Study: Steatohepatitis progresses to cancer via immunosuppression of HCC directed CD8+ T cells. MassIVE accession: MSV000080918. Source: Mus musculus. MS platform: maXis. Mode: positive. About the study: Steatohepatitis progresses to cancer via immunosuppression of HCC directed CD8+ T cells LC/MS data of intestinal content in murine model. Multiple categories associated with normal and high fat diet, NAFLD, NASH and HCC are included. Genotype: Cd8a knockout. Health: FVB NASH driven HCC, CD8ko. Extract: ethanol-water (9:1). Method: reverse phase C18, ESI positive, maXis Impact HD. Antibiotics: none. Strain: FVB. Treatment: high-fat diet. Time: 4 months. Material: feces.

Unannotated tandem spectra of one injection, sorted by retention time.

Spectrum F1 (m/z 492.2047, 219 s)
[122.0253,518]
[129.1032,174]
[130.0497,242]
[131.0887,229]
[164.0366,999]
[173.1315,445]
[265.1532,229]
[279.1721,236]
[293.2104,187]
[310.1743,177]
[311.1606,279]
[368.1693,206]
[410.1850,252]
[414.1765,724]
[456.1886,544]
[457.1795,187]
[474.1959,236]
[489.2577,295]

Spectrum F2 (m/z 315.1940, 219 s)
[133.1022,222]
[145.1004,241]
[147.0796,217]
[166.0896,193]
[193.1466,241]
[214.1783,212]
[255.1020,164]
[263.0959,164]
[265.1575,169]
[269.1987,212]
[284.0974,188]
[296.1362,198]
[297.1411,193]
[297.2006,280]
[313.1241,164]
[313.1737,198]
[313.2647,232]
[315.1985,999]

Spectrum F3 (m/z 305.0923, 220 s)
[95.0825,70]
[107.0484,100]
[140.0143,68]
[171.1156,111]
[172.0807,66]
[180.1015,96]
[195.0848,68]
[216.0779,105]
[221.1501,85]
[243.2116,68]
[258.0719,160]
[267.1406,107]
[285.1458,98]
[287.0777,102]
[289.1050,79]
[303.1273,79]
[303.1895,145]
[305.0893,999]

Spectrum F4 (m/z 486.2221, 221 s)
[86.0996,218]
[138.0911,345]
[139.8913,206]
[144.0889,230]
[168.0679,300]
[203.0521,189]
[249.1623,226]
[267.1716,317]
[304.1179,247]
[304.1801,251]
[307.2007,189]
[338.7271,206]
[345.1401,621]
[349.1423,740]
[466.1748,197]
[484.2168,201]
[484.2974,999]
[486.2213,452]

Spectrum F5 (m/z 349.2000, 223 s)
[123.0826,220]
[131.0842,238]
[157.1050,280]
[185.1009,229]
[205.0982,247]
[241.1567,229]
[286.1804,270]
[287.1989,477]
[289.1882,266]
[301.1822,412]
[302.2032,252]
[303.1964,367]
[329.1741,509]
[331.1607,371]
[331.1915,358]
[333.1729,275]
[347.2238,270]
[349.1985,999]

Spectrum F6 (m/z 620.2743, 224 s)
[121.0867,142]
[194.0800,124]
[217.1348,397]
[233.0922,374]
[244.1680,137]
[252.1641,111]
[261.1341,170]
[291.1992,119]
[304.1536,114]
[340.1319,139]
[360.1976,316]
[392.2160,159]
[505.2085,180]
[617.1828,131]
[617.2535,195]
[617.8120,195]
[618.2779,202]
[620.2787,999]

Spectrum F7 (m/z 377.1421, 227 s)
[107.0857,230]
[131.0867,186]
[133.0998,264]
[156.0902,204]
[189.1084,178]
[193.1007,260]
[211.0432,312]
[213.0438,245]
[225.0548,197]
[235.1491,223]
[297.1881,175]
[300.2076,175]
[331.1345,999]
[333.1550,223]
[359.1603,316]
[375.1579,264]
[375.1959,204]
[375.2278,189]

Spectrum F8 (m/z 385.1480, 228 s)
[116.0701,97]
[157.1037,59]
[201.1280,63]
[213.0763,234]
[213.1367,62]
[214.9167,57]
[224.1086,68]
[243.2023,55]
[269.1846,62]
[281.1023,132]
[293.2225,61]
[299.1112,91]
[301.1544,439]
[302.1430,55]
[370.2079,61]
[383.1318,101]
[383.2138,91]
[385.1476,999]

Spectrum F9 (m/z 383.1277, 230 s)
[130.0460,48]
[130.0653,49]
[147.0865,47]
[154.8447,59]
[161.0576,53]
[214.1531,90]
[227.1216,79]
[254.1711,46]
[255.1402,65]
[273.1575,164]
[299.1056,52]
[301.1546,999]
[302.1591,129]
[319.1910,60]
[349.2017,48]
[381.1856,180]
[381.2210,97]
[383.1317,112]

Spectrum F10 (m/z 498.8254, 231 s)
[86.0953,233]
[116.0719,237]
[130.0489,197]
[184.0769,291]
[185.1309,176]
[187.1465,868]
[215.1051,217]
[215.1388,553]
[244.1659,229]
[313.1797,418]
[361.1365,160]
[462.2823,192]
[478.2945,209]
[490.5047,221]
[496.2266,201]
[496.3025,463]
[497.2809,225]
[498.8289,999]

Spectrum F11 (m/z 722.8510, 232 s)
[86.0948,164]
[120.0817,188]
[159.0904,259]
[186.1225,148]
[211.1075,139]
[228.1358,236]
[234.1187,134]
[251.1015,241]
[272.1704,139]
[282.1797,129]
[333.1937,123]
[361.2332,118]
[367.1639,307]
[378.1702,150]
[425.2119,145]
[602.3113,134]
[719.4371,207]
[722.8492,999]

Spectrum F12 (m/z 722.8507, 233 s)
[136.0739,144]
[137.0608,317]
[155.1184,165]
[186.1265,117]
[200.1344,141]
[213.1566,128]
[228.1342,397]
[285.0797,120]
[333.1824,117]
[367.1668,205]
[373.1927,125]
[381.1846,133]
[412.2036,125]
[423.2047,155]
[719.3514,144]
[719.4064,322]
[720.4017,210]
[722.8563,999]

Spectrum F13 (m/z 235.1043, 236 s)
[97.9900,127]
[145.1021,157]
[153.0633,191]
[156.0870,174]
[163.0817,329]
[169.1025,187]
[172.0852,999]
[173.0909,168]
[180.0816,562]
[181.0930,403]
[185.0711,462]
[189.0839,165]
[194.0777,755]
[203.0851,677]
[209.1311,157]
[211.1116,284]
[212.0862,148]
[215.0940,327]

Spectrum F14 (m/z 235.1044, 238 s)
[149.1792,108]
[153.0588,143]
[154.0704,213]
[163.0763,270]
[165.0701,158]
[170.1038,128]
[171.0727,150]
[172.0847,999]
[173.0883,233]
[180.0792,518]
[181.0864,689]
[183.0914,123]
[185.0708,175]
[194.0792,506]
[195.0828,130]
[199.1109,113]
[203.0833,240]
[211.1174,175]

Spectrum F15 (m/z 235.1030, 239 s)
[163.0777,481]
[169.1062,252]
[172.0834,999]
[180.0582,192]
[180.0806,635]
[181.0853,432]
[183.1093,143]
[185.0756,184]
[189.0850,248]
[190.0937,146]
[194.0806,131]
[203.0827,879]
[207.0992,165]
[211.1090,146]
[212.0823,349]
[215.0545,146]
[224.1098,150]
[224.7963,218]

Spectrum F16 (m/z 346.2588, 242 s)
[117.0365,199]
[207.0743,64]
[225.1742,66]
[235.1459,70]
[245.1495,70]
[275.2066,82]
[283.1069,119]
[285.1831,207]
[289.1797,94]
[293.1578,72]
[301.1773,129]
[303.1977,244]
[311.1982,90]
[327.2245,127]
[329.1996,70]
[331.1877,84]
[344.2442,101]
[346.2538,999]

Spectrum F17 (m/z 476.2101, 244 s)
[122.0269,190]
[129.0681,82]
[130.0529,86]
[162.0208,114]
[164.0371,657]
[166.0329,76]
[193.1028,162]
[211.1103,130]
[223.1505,80]
[249.1637,556]
[250.1650,74]
[267.1753,999]
[268.1775,187]
[295.1703,148]
[313.1811,495]
[430.2028,84]
[451.1737,85]
[476.2092,195]

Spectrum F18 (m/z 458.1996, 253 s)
[130.0491,285]
[161.0433,99]
[162.0205,508]
[193.1024,129]
[225.0723,172]
[249.1650,501]
[250.1706,154]
[275.1841,117]
[281.1348,249]
[287.1972,104]
[370.1803,242]
[392.1868,202]
[412.1902,999]
[413.1984,162]
[438.1929,219]
[456.2036,99]
[456.2333,125]
[458.1977,446]

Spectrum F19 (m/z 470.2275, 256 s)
[127.0888,47]
[147.1130,38]
[189.1286,67]
[199.1459,64]
[238.1137,45]
[266.1146,80]
[308.2918,38]
[317.1532,72]
[327.1371,57]
[335.2407,38]
[345.1444,999]
[346.1497,280]
[422.3020,44]
[467.2605,66]
[467.3038,53]
[468.2440,69]
[468.3065,68]
[470.2300,488]

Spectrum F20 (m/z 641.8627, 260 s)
[130.0632,280]
[132.1050,140]
[159.0916,626]
[229.1586,185]
[231.1720,349]
[251.1750,212]
[291.1552,155]
[293.1176,152]
[297.1578,313]
[340.1867,173]
[384.1873,313]
[388.2769,149]
[497.2890,161]
[526.7745,650]
[527.2896,316]
[576.3154,999]
[576.8204,611]
[610.3724,164]

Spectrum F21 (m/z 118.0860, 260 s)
[116.5239,108]
[118.0852,999]

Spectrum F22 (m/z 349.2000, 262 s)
[143.0882,125]
[173.1308,119]
[199.1416,172]
[213.1277,123]
[217.1577,249]
[267.1757,134]
[269.1878,202]
[283.1698,175]
[285.1890,146]
[286.1937,116]
[287.1867,116]
[303.1949,226]
[304.2021,202]
[331.1874,150]
[333.2096,157]
[347.1698,226]
[347.2307,139]
[349.2034,999]

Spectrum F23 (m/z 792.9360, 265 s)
[199.1822,204]
[227.1773,498]
[228.1769,214]
[278.2231,124]
[309.2267,242]
[326.2518,183]
[347.1586,124]
[355.2522,128]
[371.2569,152]
[375.2114,128]
[425.3074,297]
[444.2849,149]
[475.2838,138]
[549.7645,128]
[662.3422,173]
[766.4229,135]
[789.3482,156]
[792.9326,999]

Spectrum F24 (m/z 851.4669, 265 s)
[86.0976,214]
[169.0996,172]
[245.1874,221]
[254.1891,154]
[282.1855,214]
[292.1288,256]
[301.1686,151]
[360.1945,196]
[363.1832,186]
[371.2578,175]
[413.2712,561]
[414.2833,154]
[419.2322,161]
[508.2693,154]
[674.3215,214]
[807.9969,999]
[848.4146,154]
[851.4622,813]

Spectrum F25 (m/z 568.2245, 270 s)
[355.2701,63]
[393.2100,218]
[411.2198,540]
[412.2169,107]
[427.2151,70]
[429.2294,343]
[430.2341,145]
[445.2236,209]
[447.2422,263]
[448.2457,70]
[465.2512,111]
[509.1880,84]
[525.1799,75]
[527.1987,780]
[528.1978,185]
[543.1874,204]
[545.2068,999]
[546.2103,229]

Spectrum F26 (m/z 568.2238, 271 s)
[393.2087,153]
[411.2208,390]
[412.2234,74]
[427.2185,55]
[429.2306,225]
[430.2328,73]
[445.2263,65]
[447.2413,258]
[448.2462,78]
[465.2482,91]
[466.2577,63]
[509.1829,97]
[527.1981,497]
[528.2008,111]
[543.1899,148]
[545.2080,999]
[546.2130,185]
[547.2009,106]

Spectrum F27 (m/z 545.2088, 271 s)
[232.1060,174]
[355.2657,946]
[373.2763,574]
[393.2081,367]
[409.1772,275]
[411.2249,936]
[412.2196,400]
[427.1982,227]
[429.2355,328]
[447.2381,256]
[448.2412,179]
[488.2342,280]
[509.1737,241]
[525.1837,251]
[527.1943,680]
[528.1959,256]
[543.2020,193]
[545.2089,999]

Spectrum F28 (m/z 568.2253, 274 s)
[393.2096,229]
[394.2172,63]
[411.2202,469]
[412.2249,115]
[429.2323,332]
[430.2310,154]
[447.2379,253]
[448.2448,88]
[465.2463,77]
[466.2534,39]
[509.1921,91]
[527.1973,603]
[528.1971,120]
[529.1940,44]
[543.2027,56]
[545.2084,999]
[546.2121,192]
[547.2064,112]

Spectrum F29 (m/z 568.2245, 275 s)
[137.0608,41]
[393.2093,299]
[394.2102,78]
[411.2216,436]
[412.2210,187]
[429.2321,303]
[430.2329,67]
[447.2417,438]
[448.2409,89]
[465.2564,67]
[509.1931,62]
[527.1990,519]
[528.1993,181]
[529.1981,42]
[545.2081,999]
[546.2108,166]
[547.2043,127]
[549.2040,43]

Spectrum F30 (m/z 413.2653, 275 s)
[88.0393,51]
[91.0531,40]
[95.0838,52]
[137.0575,40]
[145.1083,42]
[150.0631,51]
[170.1560,40]
[208.1198,40]
[214.1426,108]
[227.1294,51]
[243.2270,46]
[253.1264,50]
[261.1266,50]
[277.1247,81]
[290.2318,52]
[397.3002,45]
[411.2891,48]
[413.2620,999]

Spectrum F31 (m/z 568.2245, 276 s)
[355.2627,63]
[393.2108,302]
[394.2145,55]
[411.2194,481]
[412.2209,124]
[429.2295,380]
[430.2306,93]
[447.2408,318]
[448.2415,113]
[465.2487,96]
[491.1841,54]
[509.1841,123]
[527.1953,741]
[528.2013,189]
[529.2084,69]
[545.2091,999]
[546.2130,259]
[547.2081,100]

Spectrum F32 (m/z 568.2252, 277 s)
[355.2627,54]
[393.2129,224]
[394.2093,64]
[411.2210,532]
[412.2236,160]
[429.2321,364]
[430.2345,70]
[447.2417,242]
[465.2521,92]
[466.2567,40]
[491.1713,46]
[509.1895,69]
[510.1950,44]
[527.1997,575]
[528.2039,169]
[545.2100,999]
[546.2137,273]
[547.2001,55]

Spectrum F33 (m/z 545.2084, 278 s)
[180.8788,91]
[355.2624,315]
[373.2811,87]
[393.2130,132]
[411.2177,268]
[411.2821,116]
[412.2294,148]
[429.2211,205]
[429.2966,430]
[447.2400,130]
[447.3052,130]
[465.2479,97]
[525.1572,108]
[527.1998,376]
[528.1974,189]
[543.1671,276]
[543.3188,95]
[545.2107,999]

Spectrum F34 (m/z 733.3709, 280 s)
[121.0643,37]
[133.0739,32]
[151.0770,52]
[245.1165,999]
[246.1197,146]
[355.2655,200]
[356.2689,80]
[373.2726,334]
[374.2702,50]
[572.3521,57]

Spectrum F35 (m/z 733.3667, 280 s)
[121.0655,51]
[151.0752,119]
[152.0803,31]
[243.1029,57]
[245.1171,999]
[246.1235,251]
[247.1269,57]
[355.2616,201]
[356.2658,53]
[373.2727,158]
[374.2781,70]
[391.2784,43]

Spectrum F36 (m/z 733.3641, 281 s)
[121.0647,89]
[139.0745,46]
[151.0766,102]
[243.1013,531]
[244.1008,89]
[245.1166,999]
[246.1196,169]
[355.2627,325]
[373.2717,244]
[374.2709,65]
[545.2157,32]
[572.6938,31]

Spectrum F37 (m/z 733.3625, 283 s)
[151.0766,47]
[243.1019,999]
[244.1026,129]
[245.1186,413]
[246.1194,41]
[355.2643,180]
[373.2758,155]
[374.2732,48]
[391.2806,51]
[572.0160,33]

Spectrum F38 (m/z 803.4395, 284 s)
[193.1276,35]
[207.1326,31]
[269.1880,79]
[301.1487,33]
[315.1938,72]
[319.2404,38]
[355.2624,592]
[356.2666,204]
[373.2725,999]
[374.2788,220]
[375.2871,38]
[391.2857,100]
[392.2893,56]
[705.4551,64]
[708.4968,31]

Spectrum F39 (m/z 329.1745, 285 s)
[116.0685,62]
[119.0916,69]
[167.0830,84]
[169.0997,120]
[181.0994,131]
[189.0932,137]
[196.1285,144]
[203.1080,121]
[215.1053,73]
[227.1086,127]
[228.1131,55]
[237.1631,226]
[283.1714,999]
[284.1715,169]
[285.1813,87]
[299.1542,80]
[313.1819,56]
[329.1714,500]

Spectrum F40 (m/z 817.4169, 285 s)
[199.1505,47]
[247.1701,41]
[259.1721,47]
[283.1749,41]
[290.2238,39]
[319.2423,52]
[325.2339,39]
[333.2079,51]
[337.2529,70]
[355.2624,755]
[356.2662,329]
[373.2727,999]
[374.2783,171]
[375.2817,51]
[391.2814,87]
[392.2836,50]
[407.2755,43]
[719.4488,50]

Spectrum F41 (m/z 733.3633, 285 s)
[151.0751,87]
[165.0695,98]
[167.0715,55]
[185.1252,55]
[225.0960,45]
[243.1025,999]
[244.1024,244]
[245.1154,586]
[246.1191,111]
[355.2626,255]
[356.2655,206]
[371.2568,63]
[373.2043,56]
[373.2701,530]
[374.2702,94]
[387.2160,46]
[391.2862,48]
[470.2249,49]

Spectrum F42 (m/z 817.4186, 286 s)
[119.0828,41]
[147.1171,46]
[207.1411,43]
[215.1022,43]
[225.1612,40]
[227.1791,61]
[271.2127,46]
[287.2003,49]
[329.1800,60]
[331.1937,119]
[333.1983,85]
[355.2628,999]
[356.2670,111]
[373.2720,931]
[374.2776,320]
[375.2813,45]
[391.2815,113]
[720.4570,42]

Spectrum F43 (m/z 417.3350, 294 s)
[106.0483,111]
[132.0923,113]
[145.1010,345]
[147.1186,242]
[197.1288,156]
[199.1493,159]
[215.1779,133]
[253.1998,171]
[255.2088,214]
[285.1844,760]
[299.2381,123]
[320.2201,128]
[381.3160,999]
[382.3239,204]
[399.3225,785]
[400.3252,123]
[415.2054,194]
[415.2730,128]

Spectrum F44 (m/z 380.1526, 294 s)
[88.0394,46]
[120.0120,72]
[120.9957,80]
[125.0949,47]
[130.0491,159]
[162.0202,999]
[171.1144,65]
[199.1140,67]
[223.1349,50]
[233.0771,47]
[236.0791,49]
[282.1344,50]
[309.2479,47]
[320.1306,57]
[345.1680,53]
[354.1240,59]
[362.1466,97]
[368.2524,59]

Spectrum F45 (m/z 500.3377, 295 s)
[127.1107,129]
[175.0764,34]
[184.1325,31]
[203.1401,44]
[211.1503,32]
[237.1597,32]
[249.1686,40]
[283.1678,32]
[305.1852,31]
[370.1197,31]
[399.3228,42]
[419.3438,36]
[455.1876,35]
[481.2779,31]
[497.2969,30]
[498.1840,35]
[498.2314,36]
[500.3374,999]

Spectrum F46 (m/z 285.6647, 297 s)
[164.0773,120]
[176.0766,124]
[196.0958,120]
[197.1006,107]
[206.1107,160]
[215.1201,480]
[224.1221,442]
[231.1459,111]
[233.1307,511]
[242.1365,458]
[251.1403,675]
[254.1481,107]
[260.1459,999]
[263.1528,261]
[271.8636,105]
[272.1565,770]
[274.1539,166]
[283.1590,109]

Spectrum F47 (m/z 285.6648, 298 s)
[81.0694,172]
[137.0618,129]
[183.1045,109]
[197.0832,107]
[200.1183,160]
[215.1203,445]
[216.1223,107]
[224.1257,999]
[233.1305,533]
[242.1335,540]
[251.0935,117]
[251.1451,246]
[260.1465,591]
[263.1414,115]
[269.1477,115]
[272.1554,191]
[274.1538,158]
[283.1606,283]

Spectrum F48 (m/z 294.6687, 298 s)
[107.0850,799]
[110.0671,533]
[111.0449,716]
[113.9648,999]
[131.0895,566]
[148.1229,533]
[149.0946,616]
[177.0728,616]
[183.1179,566]
[214.0989,849]
[232.1158,983]
[236.1553,666]
[244.1134,782]
[269.1940,533]
[274.1486,549]
[277.2114,732]
[282.1599,899]
[293.1163,683]

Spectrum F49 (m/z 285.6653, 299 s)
[81.0691,221]
[156.0773,217]
[157.1016,291]
[159.1182,205]
[206.1175,291]
[209.1152,176]
[215.1198,676]
[224.1222,860]
[225.1252,209]
[226.1198,205]
[233.1301,708]
[235.1264,221]
[242.1382,799]
[251.1394,360]
[260.1464,999]
[272.1556,938]
[274.1562,565]
[283.1747,287]

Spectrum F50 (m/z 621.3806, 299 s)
[135.0449,137]
[137.0601,46]
[187.0994,34]
[196.0877,32]
[213.0906,999]
[214.0943,186]
[339.1592,34]
[355.2706,68]
[373.2638,65]
[375.1713,32]
[429.2357,36]
[537.2146,38]
[555.6966,35]
[569.2960,36]
[588.3669,33]
[618.3302,58]
[619.2751,36]
[619.3463,54]

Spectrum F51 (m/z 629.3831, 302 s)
[133.0979,61]
[145.1057,56]
[149.0954,82]
[175.1112,97]
[183.1151,44]
[209.1323,48]
[251.1814,422]
[269.1913,818]
[270.1926,241]
[271.1969,59]
[283.1578,50]
[297.1454,45]
[297.1848,322]
[315.1947,999]
[316.1974,292]
[317.2122,47]
[350.1380,45]
[627.3572,55]

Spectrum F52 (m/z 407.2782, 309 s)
[81.0691,367]
[105.0483,220]
[157.0991,246]
[185.1262,305]
[187.1144,229]
[199.1495,385]
[209.1042,215]
[243.1348,282]
[307.2433,255]
[335.2373,403]
[353.2484,448]
[354.2536,327]
[369.2436,246]
[371.2583,864]
[372.2819,224]
[389.2665,999]
[405.2757,300]
[407.2748,569]

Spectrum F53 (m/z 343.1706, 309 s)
[81.0676,129]
[139.0827,176]
[157.0685,129]
[163.1461,184]
[167.1016,125]
[175.0672,141]
[177.0784,212]
[185.1080,141]
[191.0899,266]
[194.1057,204]
[235.1473,282]
[249.1578,172]
[291.2732,149]
[297.1648,227]
[300.1990,145]
[309.1855,153]
[341.2328,153]
[343.1727,999]

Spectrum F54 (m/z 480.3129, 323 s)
[169.1040,114]
[207.1385,119]
[317.1859,130]
[335.1906,407]
[335.2401,156]
[336.2393,153]
[353.2009,701]
[354.2037,160]
[371.2113,137]
[428.3047,143]
[444.2961,407]
[445.2973,154]
[462.3030,999]
[463.3049,226]
[463.3511,111]
[478.2230,114]
[478.2794,110]
[480.3092,877]

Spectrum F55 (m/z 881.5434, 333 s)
[161.1325,50]
[213.1634,43]
[235.1697,51]
[245.1513,51]
[247.1662,62]
[261.1875,57]
[299.1996,55]
[355.2630,679]
[356.2664,247]
[373.2731,999]
[374.2778,196]
[391.2847,171]
[392.2915,42]
[409.2952,80]
[413.3052,42]
[560.6555,40]
[783.5807,256]
[784.5743,110]

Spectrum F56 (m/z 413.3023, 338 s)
[123.1187,100]
[125.0912,131]
[129.0670,97]
[145.0951,105]
[157.1100,117]
[175.0971,102]
[187.1447,176]
[208.0790,102]
[273.2234,131]
[276.1886,108]
[292.0725,128]
[301.2208,102]
[347.7440,140]
[395.2956,407]
[396.3019,176]
[407.7221,128]
[411.2742,131]
[413.3024,999]

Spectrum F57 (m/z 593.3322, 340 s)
[124.0741,54]
[162.0906,33]
[164.0702,61]
[180.1023,977]
[181.1054,66]
[301.1550,73]
[302.1575,37]
[303.1695,999]
[304.1709,138]
[305.1738,33]
[343.1631,100]
[344.1740,67]
[468.2473,187]
[469.2488,56]
[511.2063,77]
[591.3243,92]
[591.3804,37]
[593.3288,590]

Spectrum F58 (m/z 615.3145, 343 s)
[86.0959,169]
[146.0627,103]
[190.0836,109]
[202.0844,564]
[258.1144,79]
[281.1454,92]
[311.1360,122]
[313.1540,757]
[314.1564,81]
[325.1492,146]
[326.1559,86]
[359.2229,81]
[436.2793,77]
[473.2830,105]
[490.2256,118]
[536.8400,86]
[613.3133,240]
[615.3094,999]

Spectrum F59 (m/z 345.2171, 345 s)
[121.0998,56]
[139.0691,84]
[147.0512,131]
[160.0676,65]
[184.0730,126]
[185.0737,106]
[189.1666,56]
[199.0899,121]
[213.1018,58]
[219.0781,205]
[284.2010,106]
[285.2010,308]
[324.1331,58]
[328.1973,83]
[328.2243,60]
[332.1539,55]
[343.2346,66]
[345.2150,999]

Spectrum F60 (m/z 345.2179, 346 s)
[143.0679,158]
[146.0590,323]
[159.0692,240]
[180.1017,191]
[189.1749,153]
[206.0621,274]
[219.0744,253]
[251.1575,137]
[258.0684,124]
[267.1748,137]
[281.1622,124]
[283.2376,133]
[285.2005,614]
[297.7713,145]
[327.2919,133]
[330.2073,129]
[340.9814,133]
[345.2142,999]

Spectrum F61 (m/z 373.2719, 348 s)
[125.0982,168]
[143.0823,175]
[157.1077,113]
[163.1149,175]
[173.1303,215]
[175.1443,164]
[215.1400,113]
[247.1679,229]
[254.2059,157]
[275.1996,164]
[294.1748,140]
[307.1028,127]
[337.2152,130]
[353.2230,116]
[355.2645,999]
[356.2645,175]
[357.2774,619]
[358.2835,120]

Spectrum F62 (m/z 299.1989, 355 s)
[115.0527,77]
[131.0866,174]
[145.1016,187]
[149.1325,140]
[157.0951,90]
[166.0892,77]
[211.1513,86]
[215.0632,101]
[219.0567,86]
[224.0978,84]
[241.1478,75]
[243.1282,92]
[253.1240,105]
[253.1974,86]
[281.1208,107]
[285.1876,178]
[297.2069,114]
[299.2020,999]

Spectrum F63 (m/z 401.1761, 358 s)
[135.0823,220]
[146.1053,146]
[162.1440,177]
[186.0984,228]
[205.0895,159]
[215.1804,181]
[239.1039,190]
[267.1332,138]
[279.2337,151]
[291.2095,134]
[308.1461,224]
[319.2288,138]
[324.2018,138]
[339.1705,138]
[342.2622,134]
[384.1516,194]
[385.2414,168]
[401.1755,999]

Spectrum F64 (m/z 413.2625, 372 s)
[145.1005,134]
[155.0976,134]
[197.1334,138]
[204.1323,177]
[221.1491,153]
[237.0718,130]
[246.1557,181]
[253.1929,134]
[255.1408,145]
[271.2269,138]
[297.0467,138]
[329.2408,181]
[363.2132,142]
[394.2312,480]
[395.2881,330]
[411.2489,150]
[411.3311,385]
[413.2640,999]

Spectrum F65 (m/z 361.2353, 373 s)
[100.9750,160]
[149.0208,164]
[197.1362,164]
[210.9680,150]
[225.1241,146]
[230.8671,137]
[255.0302,192]
[259.1097,182]
[264.2171,150]
[304.1487,141]
[324.6686,160]
[331.6660,146]
[332.1670,146]
[342.3130,141]
[344.2767,137]
[345.1775,169]
[359.1956,265]
[361.2374,999]

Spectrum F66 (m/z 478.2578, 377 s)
[120.0836,267]
[131.0841,302]
[133.1002,253]
[166.0903,260]
[208.0931,160]
[221.1546,201]
[239.1778,264]
[282.1758,166]
[283.8769,177]
[285.1851,999]
[286.1865,212]
[305.0811,170]
[316.7352,163]
[349.1340,153]
[437.1971,160]
[460.3286,187]
[475.2988,288]
[476.2720,170]

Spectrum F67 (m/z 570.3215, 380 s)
[151.1127,38]
[162.1127,999]
[163.1144,100]
[223.9657,31]
[275.1691,33]
[306.1880,31]
[391.7140,37]
[409.2197,48]
[511.2446,67]
[567.3477,52]
[568.3447,41]
[570.3211,641]

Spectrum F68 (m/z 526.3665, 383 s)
[95.0841,45]
[109.1001,69]
[142.0270,999]
[147.1144,67]
[149.1299,46]
[159.1152,35]
[161.1302,38]
[163.1474,46]
[188.1527,35]
[203.1777,53]
[237.1689,39]
[243.2063,43]
[283.2424,65]
[356.2537,39]
[367.3379,203]
[385.3412,106]
[479.2803,38]
[523.3022,79]

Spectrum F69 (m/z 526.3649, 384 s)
[135.1149,46]
[142.0256,999]
[161.1369,104]
[175.1479,49]
[184.0763,51]
[187.1539,41]
[189.1647,47]
[215.1764,68]
[217.1894,47]
[219.1324,40]
[238.0913,39]
[243.2097,38]
[283.2444,81]
[285.2583,34]
[367.3333,140]
[368.3354,50]
[385.3476,198]
[526.3594,55]

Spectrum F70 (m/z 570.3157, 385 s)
[121.0709,139]
[147.1154,143]
[159.1163,203]
[162.1117,999]
[185.0937,139]
[213.1041,131]
[226.1645,135]
[227.1421,146]
[239.1078,150]
[295.2256,150]
[355.1408,150]
[377.1228,195]
[489.2939,180]
[511.2502,244]
[553.3529,143]
[567.3539,248]
[568.3237,173]
[570.3181,759]

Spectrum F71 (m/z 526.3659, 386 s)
[81.0690,47]
[121.1028,42]
[142.0263,999]
[143.0304,47]
[184.0731,40]
[239.1078,59]
[283.2416,54]
[312.1241,41]
[367.3334,144]
[385.3483,192]
[386.3456,43]
[404.1863,42]
[489.3550,60]
[507.2262,38]
[523.3175,39]
[523.3663,41]
[524.3331,37]
[526.3619,84]

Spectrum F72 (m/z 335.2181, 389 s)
[85.0289,66]
[114.9563,77]
[135.1212,98]
[173.1018,109]
[173.1311,77]
[205.0694,93]
[211.1714,122]
[222.8039,109]
[238.0916,93]
[273.2140,96]
[277.1841,69]
[287.2016,72]
[289.2139,109]
[291.2375,72]
[310.6727,85]
[323.1487,90]
[330.0229,101]
[335.2161,999]

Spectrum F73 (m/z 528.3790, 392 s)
[81.0682,42]
[121.1017,41]
[142.0266,999]
[143.0277,56]
[161.1340,34]
[171.1138,33]
[197.9914,33]
[215.1751,40]
[239.1032,32]
[275.1962,32]
[283.1962,36]
[367.3358,130]
[368.3420,37]
[525.3353,49]
[526.3105,54]
[528.3792,172]

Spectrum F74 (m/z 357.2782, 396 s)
[95.0852,114]
[101.0601,94]
[149.1331,111]
[161.1319,177]
[181.1203,182]
[195.1382,116]
[215.1805,94]
[216.1798,96]
[247.1708,139]
[249.2254,111]
[261.1871,121]
[275.1957,94]
[276.1982,101]
[309.1974,99]
[323.8356,89]
[332.2614,96]
[355.2047,154]
[357.2759,999]
